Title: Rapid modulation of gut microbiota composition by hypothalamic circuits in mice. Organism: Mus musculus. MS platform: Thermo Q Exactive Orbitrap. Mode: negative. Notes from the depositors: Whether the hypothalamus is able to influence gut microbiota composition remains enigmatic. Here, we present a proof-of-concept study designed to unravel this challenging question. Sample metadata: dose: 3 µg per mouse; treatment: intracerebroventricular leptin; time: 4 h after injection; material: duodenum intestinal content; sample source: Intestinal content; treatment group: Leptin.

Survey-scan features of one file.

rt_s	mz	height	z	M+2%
357	128.071	3.0e5	-	-
357	312.999	1.0e5	-	-
357	128.321	7.9e4	-	-
357	271.903	6.0e4	-	-
357	164.052	2.7e4	-	-
357	71.690	2.7e4	-	-
360	160.063	3.1e4	-	-
360	313.238	3.1e4	-	-
363	229.084	1.6e5	-	-
363	188.057	6.5e4	-	-
366	68.996	8.4e5	-	-
366	175.026	7.6e5	1	-
366	134.866	5.5e5	-	-
366	147.031	5.3e5	-	-
366	528.263	4.2e5	-	-
366	71.014	3.1e5	-	-
366	208.029	2.8e5	-	-
366	136.864	2.7e5	-	-
366	182.998	2.6e5	-	-
366	231.932	2.6e5	-	-
366	169.052	2.2e5	-	-
366	185.023	1.8e5	-	-
366	160.843	1.7e5	-	-
366	162.840	1.6e5	-	-
366	83.026	1.6e5	-	-
366	211.002	1.5e5	-	-
366	238.021	1.5e5	-	-
366	177.041	1.4e5	-	-
366	236.005	1.3e5	-	-
366	155.000	1.3e5	-	-
366	204.034	1.2e5	-	-
366	183.005	1.1e5	-	-
366	144.993	1.0e5	-	-
366	72.993	8.3e4	-	-
366	124.017	7.7e4	-	-
366	213.000	7.4e4	-	-
366	249.061	7.1e4	-	-
366	140.037	6.6e4	-	-
366	118.905	6.2e4	-	-
366	112.991	6.1e4	-	-
366	100.005	5.7e4	-	-
366	138.861	5.4e4	-	-
366	156.006	5.3e4	-	-
366	205.036	5.2e4	-	-
366	126.021	5.1e4	-	-
366	208.986	4.7e4	-	-
366	84.944	4.7e4	-	-
366	190.929	4.5e4	-	-
366	158.992	3.1e4	-	-
366	63.993	2.2e4	-	-
370	173.058	6.9e5	-	-
370	241.041	3.5e5	-	-
370	170.944	2.0e5	-	-
370	498.289	2.0e5	1	-
370	133.021	1.7e5	-	-
370	133.008	7.2e4	-	-
370	116.908	5.0e4	-	-
370	138.972	4.8e4	-	-
370	174.014	4.5e4	-	-
370	137.968	4.3e4	-	-
370	114.021	4.3e4	-	-
370	88.005	3.9e4	-	-
370	313.098	3.6e4	-	-
370	73.971	3.6e4	-	-
370	126.906	3.0e4	-	-
370	187.942	2.5e4	-	-
373	718.361	7.8e5	1	-
373	762.389	7.4e5	1	-
373	417.119	6.7e5	-	-
373	226.057	3.8e5	-	-
373	201.036	2.9e5	-	-
373	310.089	2.4e5	-	-
373	283.070	2.0e5	-	-
373	209.013	7.5e4	-	-
373	171.079	4.8e4	-	-
373	244.986	3.8e4	-	-
373	90.986	3.7e4	-	-
373	714.510	3.6e4	-	-
373	124.042	3.4e4	-	-
373	325.184	3.4e4	-	-
373	403.307	3.3e4	-	-
373	295.228	2.9e4	-	-
373	173.048	2.6e4	-	-
376	759.292	3.1e5	-	-
376	514.347	1.1e5	-	-
376	244.094	1.1e5	-	-
376	388.970	3.9e4	-	-
376	690.318	3.4e4	-	-
379	86.000	6.6e5	-	-
379	507.273	3.9e5	1	-
379	706.313	2.4e5	1	-
379	509.288	1.4e5	-	-
379	742.540	1.2e5	-	-
379	433.236	9.4e4	-	-
379	183.001	8.8e4	-	-
379	271.128	6.9e4	-	-
379	137.026	3.6e4	-	-
379	192.068	3.4e4	-	-
379	208.055	3.3e4	-	-
379	115.041	3.0e4	-	-
